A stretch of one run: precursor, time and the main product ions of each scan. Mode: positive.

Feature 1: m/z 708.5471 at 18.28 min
184.0566	999
185.0523	319
186.0451	140

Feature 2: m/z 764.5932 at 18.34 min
95.0859	46
104.1073	365
107.9762	21
109.1018	21
112.8478	20
116.8773	21
121.1021	39
125.9004	19
133.1021	42
146.0983	22
167.9070	23
184.0740	999
215.0833	21
264.2702	48
306.7170	23
339.2890	112
416.7483	21
554.6456	27
623.5063	246
669.7868	23
672.5876	22
746.5574	84

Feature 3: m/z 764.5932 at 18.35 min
184.0749	88
264.2900	12
339.4094	12
578.6802	31
579.5910	95
584.5986	17
623.5007	999
624.1362	15
705.7384	40
706.6243	373
746.5970	179

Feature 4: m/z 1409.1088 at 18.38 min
685.6550	34
703.5475	606
704.7485	17
706.5081	813
717.7271	25
720.5114	83
809.6362	16
886.4802	19
888.2570	65
889.5614	999
890.3541	13
1350.1324	12

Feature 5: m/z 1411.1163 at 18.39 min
686.6605	35
702.8588	77
703.6155	418
704.6016	530
705.6390	207
706.5870	418
707.5880	759
708.5482	294
718.1777	32
719.6278	22
720.6689	57
721.6404	53
722.5714	31
789.7239	13
792.6769	26
810.8190	18
831.4152	24
832.4828	14
886.8682	24
887.8474	18
889.4913	490
890.5803	999
891.5599	496

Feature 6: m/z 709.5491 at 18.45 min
184.0740	999
185.0776	370
186.0785	299
187.0813	52
338.8515	10
367.7415	11
396.9675	10
463.3666	12
526.5172	27
650.5152	41
693.9042	11

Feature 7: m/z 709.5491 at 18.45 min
184.0381	999
185.0601	429
186.0425	326
187.0264	35
470.3253	19
480.4146	11
650.5496	143

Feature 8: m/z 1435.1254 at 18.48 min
685.5615	31
686.6554	20
703.5249	566
704.5725	499
717.5532	20
718.6527	30
730.9650	11
732.5589	783
733.5682	714
746.5206	65
747.5945	74
835.8171	11
836.7151	13
857.6697	17
915.5405	952
916.6008	999
1083.4243	12
1377.2549	21

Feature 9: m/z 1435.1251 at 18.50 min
685.6285	17
703.5739	522
717.6779	30
728.5962	11
731.9515	65
732.6094	733
746.5670	85
835.6733	13
856.6946	19
886.7482	18
914.1882	22
915.5725	999
916.3417	11

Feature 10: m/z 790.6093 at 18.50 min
184.0434	241
221.1915	23
262.3232	161
262.9481	13
264.2509	14
478.2430	16
504.3989	13
524.4742	29
591.5217	127
598.6513	16
603.5974	54
604.8039	145
605.6467	395
606.5445	17
610.6269	326
612.8295	32
628.7142	84
634.1182	12
649.5795	999
730.5522	50
731.6291	66
732.6012	549
747.1700	19
772.6006	17

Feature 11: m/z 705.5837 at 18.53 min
104.1075	14
125.0007	11
184.0507	15
184.0741	999
185.0777	285
186.0786	129

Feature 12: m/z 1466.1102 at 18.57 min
732.6000	599
733.6094	999
734.5833	496
746.6052	82
747.6042	139
748.5570	76
818.6879	13
915.5411	34
916.6620	62
917.6689	40
1406.2802	13
1407.1118	45

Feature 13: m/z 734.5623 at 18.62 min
184.0698	999
185.0692	242
186.0651	109
497.5016	10

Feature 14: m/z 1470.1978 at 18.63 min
720.6981	29
721.6865	21
732.6260	732
733.6206	712
734.4603	16
735.6326	12
738.0599	71
738.7190	557
739.6877	537
746.6410	75
747.6080	95
752.6444	40
753.8679	17
823.8656	11
836.6991	12
857.6849	24
913.7642	11
915.5924	969
916.6694	999
917.6545	22
921.7905	10
922.8444	20
1412.2079	13

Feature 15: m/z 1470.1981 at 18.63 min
720.7090	29
732.5833	823
733.6118	30
734.6697	22
735.6015	18
736.7425	22
738.1147	82
738.7327	572
746.5928	94
752.7209	29
835.6989	12
856.5846	14
914.1968	34
915.6234	999
916.6725	14
1411.0991	18

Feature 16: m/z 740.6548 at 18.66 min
184.0395	999
185.0159	273
186.0000	117
599.5952	55
720.8887	12
722.6016	187

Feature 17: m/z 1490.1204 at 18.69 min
732.5057	932
746.5267	133
755.5778	12
756.6138	20
758.5403	999
772.6105	131
817.6904	12
915.4972	43
941.5623	63
1430.5363	15
1431.2192	30

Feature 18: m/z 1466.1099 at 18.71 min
732.5548	638
733.6096	999
734.5881	539
746.6606	84
747.6033	119
748.5832	74
817.7786	11
819.6494	18
916.5085	79
917.6455	46
1407.1008	69

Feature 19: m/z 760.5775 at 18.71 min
125.0004	17
146.9824	44
184.0494	15
184.0742	999
184.1025	11
185.0777	217
186.0786	77
577.5654	270
701.5581	101

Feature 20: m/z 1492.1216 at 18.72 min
571.5056	15
577.7040	13
695.5261	13
701.6220	68
732.5468	533
733.5569	919
734.5759	410
735.1797	16
746.6960	62
747.5714	125
748.6683	64
754.5632	129
757.4407	12
758.5833	507
759.5747	999
760.5799	701
772.7916	68
773.6292	100
774.7190	72
844.7892	13
915.7511	31
916.6918	40
917.7209	45
941.7168	17
942.7112	55
1112.9354	32
1122.6970	17
1125.6125	51
1126.3519	29
1432.4189	28
1433.2335	106

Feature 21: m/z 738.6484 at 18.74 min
184.0522	999
185.0764	161
721.6442	208

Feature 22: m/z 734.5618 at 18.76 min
184.0427	999
185.0649	283
186.0544	123
350.2762	11
482.4417	22

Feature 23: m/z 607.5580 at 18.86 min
135.0533	101
136.0798	70
137.0328	77
138.1436	37
139.1587	32
149.1689	113
150.1368	59
151.1191	93
152.1239	39
163.1062	49
164.1947	22
166.1514	39
167.1663	31
177.1418	27
179.1940	27
180.1986	23
191.1882	41
207.1893	22
247.2460	239
248.2433	197
249.2151	87
250.2295	67
265.2554	999
266.2574	892
267.2448	429
268.2464	347
269.3228	26
321.3480	150
322.2763	198
323.3065	63
324.3364	51
326.2740	32
531.6551	33
532.5242	229
533.6406	65
550.5574	54

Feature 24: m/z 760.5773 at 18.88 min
184.0775	999
185.1039	231
186.0937	100
701.6722	16

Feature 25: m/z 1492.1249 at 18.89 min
732.5829	619
733.5958	899
734.6183	532
746.5950	77
747.6538	184
748.5790	66
758.5865	660
759.6219	999
760.6152	573
772.6191	55
773.6309	112
774.6037	81
858.5675	15
915.7471	22
916.7502	47
917.7501	25
941.8873	38
942.6656	62
943.5692	54
1432.1462	16
1433.2316	71

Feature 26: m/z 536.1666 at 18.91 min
91.0577	49
149.0455	375
167.0561	231
221.0853	73
223.0646	86
225.0437	42
239.0959	81
281.0522	342
297.0840	10
299.0630	999
326.9675	21
341.0190	47
344.9778	220
355.0714	24
359.0298	164
415.0383	363
503.1101	17

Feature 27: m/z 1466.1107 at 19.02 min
732.6060	614
733.6168	999
734.6180	599
746.6334	84
747.6373	155
748.6234	91
754.6315	25
915.0294	11
915.6973	33
916.6794	64
917.7365	49
1406.4648	16
1407.2693	39

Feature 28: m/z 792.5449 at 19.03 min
184.0813	59
605.6932	12
606.6602	25
607.6386	135
649.5933	74
650.6076	154
651.6007	999
652.2619	20

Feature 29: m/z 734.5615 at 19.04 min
184.0390	999
185.0182	270
186.0267	129
496.6061	15
498.4305	12

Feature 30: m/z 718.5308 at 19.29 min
184.1231	18
575.5604	100
576.6096	141
577.5716	999

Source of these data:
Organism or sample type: Homo sapiens
MS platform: LTQ Orbitrap Velos
Study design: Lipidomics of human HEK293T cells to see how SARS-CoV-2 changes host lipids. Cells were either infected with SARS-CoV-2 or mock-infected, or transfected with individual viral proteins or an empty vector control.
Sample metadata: material: cells; time: 48 h; strain: HEK293T; treatment: viral protein NSP5 C145A mutant plasmid
Study: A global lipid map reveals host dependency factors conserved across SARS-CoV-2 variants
